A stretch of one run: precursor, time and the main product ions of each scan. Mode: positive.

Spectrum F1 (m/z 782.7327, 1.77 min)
55.0679:3 60.8879:3 63.8838:3 106.9516:3 122.1466:3 122.9246:99 185.8734:3 190.9116:39 206.8856:26 230.9571:4 242.9253:10 258.8990:87 258.9249:7 274.8726:100 274.9032:6 290.8482:12 301.6865:4 326.8850:6 342.8612:13 351.3455:3 394.8745:7 410.8489:10 745.8250:7

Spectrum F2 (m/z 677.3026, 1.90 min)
139.1526:5 159.1048:6 160.0755:87 177.1021:68 187.0228:6 322.1282:59 339.1548:100 377.1015:34 395.1141:14 509.1455:20

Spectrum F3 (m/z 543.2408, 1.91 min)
144.0773:7 145.0616:7 160.0758:100 177.1018:51 260.9606:6 322.1280:84 337.2825:15 339.1546:92 378.8611:8 436.1942:7 456.3854:7 474.4930:8 490.9770:7

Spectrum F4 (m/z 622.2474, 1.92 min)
73.9703:2 128.1078:3 150.8734:3 152.0567:100 160.0757:21 177.1022:19 201.8164:3 208.8186:3 284.0969:13 322.1286:21 337.2184:6 337.2537:3 339.1552:29

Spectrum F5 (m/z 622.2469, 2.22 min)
74.0361:2 123.9372:2 152.0566:100 160.0755:28 166.1855:2 177.1022:14 284.0991:13 322.1283:18 339.1543:30 453.4320:2

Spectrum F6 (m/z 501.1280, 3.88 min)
57.0311:2 65.8837:2 77.0565:2 84.0754:3 88.0499:2 113.8925:2 177.8769:2 207.0328:2 219.0175:7 235.9447:2 237.0284:6 309.0642:36 327.0747:100 337.2798:4 337.3281:3 337.3745:3 339.1757:5 361.8033:3 369.1230:2 395.1011:8 455.1208:18 501.1299:3

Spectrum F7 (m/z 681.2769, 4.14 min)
140.0706:10 148.9792:4 204.0646:5 206.0809:6 301.1182:64 302.9229:5 313.1175:6 319.1286:100 335.1236:6 337.1384:16 337.2560:11 337.2941:7 337.3543:6 353.3475:5 372.7223:6 501.3559:5 542.3458:6

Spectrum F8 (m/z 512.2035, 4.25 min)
293.0912:2 295.1064:4 299.1019:2 311.1024:6 312.1104:2 313.1176:2 321.0880:3 339.0972:59 340.1051:2 353.1128:6 357.1086:1 371.1234:100 372.1311:1 434.1685:1 452.1805:3 480.1763:15

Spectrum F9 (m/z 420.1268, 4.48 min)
106.0269:8 175.2126:5 185.0422:6 268.0783:38 311.0978:17 329.1077:6 337.0890:29 337.2641:6 337.2994:9 379.0942:20 420.1253:100

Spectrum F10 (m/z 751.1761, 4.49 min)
55.9310:1 80.9459:1 91.0546:2 140.9974:1 207.0326:2 225.0426:2 252.2315:2 301.1975:2 309.0641:30 327.0747:100 337.2758:3 337.3178:1 350.0910:3 351.0745:21 369.0849:46 393.0892:2 395.0644:13 411.0918:7 564.7096:2 745.7918:2

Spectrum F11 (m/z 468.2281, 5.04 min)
94.8729:4 135.9935:5 337.1864:13 385.1884:100

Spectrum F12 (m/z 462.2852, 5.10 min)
101.0878:1 177.0782:40 194.0822:2 246.1487:100 248.3118:2 337.2133:3 337.2499:3 369.2434:4 427.2423:2 444.2748:4 462.2848:72

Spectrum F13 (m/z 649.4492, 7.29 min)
52.9560:5 94.8778:6 177.0882:88 193.1201:33 207.0987:42 223.1298:100 253.1396:54 283.1530:6 299.1837:9 337.0880:13 337.1268:6 427.1243:9 586.2831:7

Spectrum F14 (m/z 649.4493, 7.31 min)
66.0100:5 84.0044:5 177.0882:100 193.1194:40 207.0987:42 223.1300:91 253.1404:48 299.1823:6 326.0426:6 337.1729:7 381.4096:5

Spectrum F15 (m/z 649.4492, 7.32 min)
59.0499:6 70.0029:4 91.8690:4 99.0837:4 177.0880:100 193.1193:32 207.0988:45 215.1908:5 223.1298:89 253.1397:49 299.1800:5 590.3904:5

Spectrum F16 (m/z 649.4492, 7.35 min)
53.0720:4 131.1067:9 177.0881:100 193.1192:31 207.0987:65 220.0995:5 223.1298:93 223.1502:9 227.1589:6 253.1406:55 299.1810:9 354.8258:6 369.2224:7

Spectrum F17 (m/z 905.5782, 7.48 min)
138.8184:5 211.9979:6 306.8210:6 338.2303:6 349.2373:6 370.4415:8 485.1631:6 567.2592:41 626.2712:40 627.2789:100 786.1069:7 905.5746:57

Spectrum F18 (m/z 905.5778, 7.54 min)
82.8764:4 107.1324:4 131.8964:4 253.2313:4 337.1429:6 500.6927:4 567.2610:48 626.2712:32 627.2802:100 905.5779:67

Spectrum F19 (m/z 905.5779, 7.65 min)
287.1954:2 343.1880:2 343.2308:2 380.7556:3 567.2599:47 595.2541:5 609.2684:3 626.2721:39 627.2808:100 745.7469:3 818.7320:2 905.5760:59

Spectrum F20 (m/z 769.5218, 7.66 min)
55.9354:2 82.8675:3 97.9432:2 111.9349:2 133.0696:2 147.0443:5 184.0731:3 195.0032:8 244.7380:2 260.2953:2 441.2604:23 497.2868:29 580.6948:2 769.5211:100

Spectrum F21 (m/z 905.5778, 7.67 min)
106.0978:2 137.0096:2 360.3958:2 567.2586:48 595.2546:3 609.2662:3 626.2712:45 627.2797:100 735.7460:2 745.8248:3 905.5767:60

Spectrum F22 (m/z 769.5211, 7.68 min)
62.9833:1 72.0816:2 114.1527:1 115.0222:2 130.0000:2 147.0440:4 184.0732:3 195.0030:11 295.2246:2 426.2785:2 441.2607:24 497.2879:27 600.5059:5 769.5206:100

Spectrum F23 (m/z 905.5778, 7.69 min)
64.8873:2 100.8555:2 308.3203:2 326.7420:2 337.2010:2 347.2219:3 359.9698:2 374.8606:2 567.2597:51 595.2584:4 626.2719:39 627.2807:100 905.5764:65

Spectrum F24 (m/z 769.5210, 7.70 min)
147.0441:5 184.0735:4 195.0030:7 205.9574:2 347.2817:2 432.3878:2 441.2603:26 497.2870:32 527.4446:2 528.1730:2 600.5073:4 607.1047:2 764.8164:2 769.5212:100

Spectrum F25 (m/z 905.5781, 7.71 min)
113.0547:2 159.8835:2 273.2678:2 566.2496:2 567.2595:52 595.2581:4 609.2571:2 626.2716:38 627.2803:100 905.5757:73

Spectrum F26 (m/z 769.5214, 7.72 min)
147.0443:5 184.0733:3 195.0037:6 199.8797:1 365.1785:1 441.2611:23 497.2866:29 575.4864:2 600.5055:3 769.5213:100

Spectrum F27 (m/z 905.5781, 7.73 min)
160.1077:2 193.9389:2 422.4950:2 566.2476:2 567.2600:56 595.2526:4 626.2728:46 627.2806:100 905.5762:72

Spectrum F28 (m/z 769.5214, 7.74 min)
58.9912:1 83.0861:2 141.1488:2 147.0441:6 170.0580:2 184.0731:6 195.0026:10 220.9666:2 295.2243:2 320.0126:2 432.1402:2 441.2610:25 497.2878:31 600.5060:4 706.4565:2 745.8375:2 769.5211:100

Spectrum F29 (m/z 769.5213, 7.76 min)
147.0439:5 184.0736:2 193.7898:2 195.0028:10 224.2073:2 241.8790:2 279.1686:2 295.2251:3 441.2610:22 497.2859:26 769.5209:100

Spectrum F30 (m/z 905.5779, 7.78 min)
77.0002:1 84.9636:1 538.2486:2 553.2380:1 554.2518:2 566.2546:2 567.2596:50 595.2545:5 599.2937:1 609.2671:2 626.2721:39 627.2801:100 632.5642:1 664.0620:1 745.8677:2 823.3951:1 905.5768:60

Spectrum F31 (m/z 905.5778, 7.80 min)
567.2607:45 594.2466:3 595.2521:4 626.2722:42 627.2801:100 905.5770:65

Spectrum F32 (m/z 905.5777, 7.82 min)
73.0536:1 99.9274:1 134.9394:1 180.7802:2 266.3297:2 313.0035:2 440.3880:2 475.1098:2 567.2603:59 595.2537:5 609.2683:3 626.2722:39 627.2800:100 692.8810:2 879.9604:2 905.5770:67

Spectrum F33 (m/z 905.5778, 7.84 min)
92.8791:2 567.2598:52 595.2540:5 609.2698:3 626.2737:40 627.2809:100 792.8326:2 905.5773:73

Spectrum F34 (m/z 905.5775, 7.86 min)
84.8779:1 90.9596:1 98.0813:1 140.8502:1 143.0038:1 553.2329:2 566.2391:1 567.2595:50 595.2549:4 608.2637:2 609.2691:4 626.2721:40 626.3749:2 627.2805:100 747.9313:2 905.5777:61

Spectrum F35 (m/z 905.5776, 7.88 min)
78.9039:1 78.9644:1 114.0508:1 378.2693:1 493.2192:2 567.2596:57 595.2550:6 609.2736:2 626.2726:39 627.2804:100 887.5784:2 905.5777:67

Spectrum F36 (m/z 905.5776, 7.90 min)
69.0710:1 96.8625:1 108.9160:1 286.3094:1 318.2255:1 567.2599:50 595.2600:3 608.2563:2 609.2674:3 626.2723:40 627.2802:100 905.5771:65

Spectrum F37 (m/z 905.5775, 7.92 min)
292.7308:1 388.9892:2 566.2479:2 567.2599:48 595.2561:5 608.0156:2 609.2667:2 626.2721:40 627.2806:100 747.2540:2 905.5770:57

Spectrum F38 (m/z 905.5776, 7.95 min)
133.0606:1 148.0058:1 206.9736:1 308.0239:2 507.2433:2 539.2513:2 566.2520:2 567.2603:47 595.2575:5 614.9003:2 626.2715:39 627.2804:100 887.5682:2 905.5770:63

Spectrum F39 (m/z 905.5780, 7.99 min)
141.9888:2 341.3021:2 521.2581:2 566.2476:4 567.2595:52 595.2568:4 609.2673:2 626.2730:45 627.2807:100 905.5772:66

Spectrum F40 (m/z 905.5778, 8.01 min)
306.9819:2 384.3496:3 390.3592:2 566.2475:3 567.2593:46 594.2477:3 595.2589:4 609.2706:5 626.2723:37 627.2800:100 763.5433:2 881.3415:2 885.3811:3 887.5739:3 905.5750:61

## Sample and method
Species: Aloiampelos ciliaris
Acquired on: Orbitrap Fusion
Study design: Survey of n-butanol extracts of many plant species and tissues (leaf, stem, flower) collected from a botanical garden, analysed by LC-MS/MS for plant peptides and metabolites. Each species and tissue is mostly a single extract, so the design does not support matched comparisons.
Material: flower
Setting: botanical garden, adult live plants
Title: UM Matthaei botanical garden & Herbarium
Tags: Plant peptides
Accession: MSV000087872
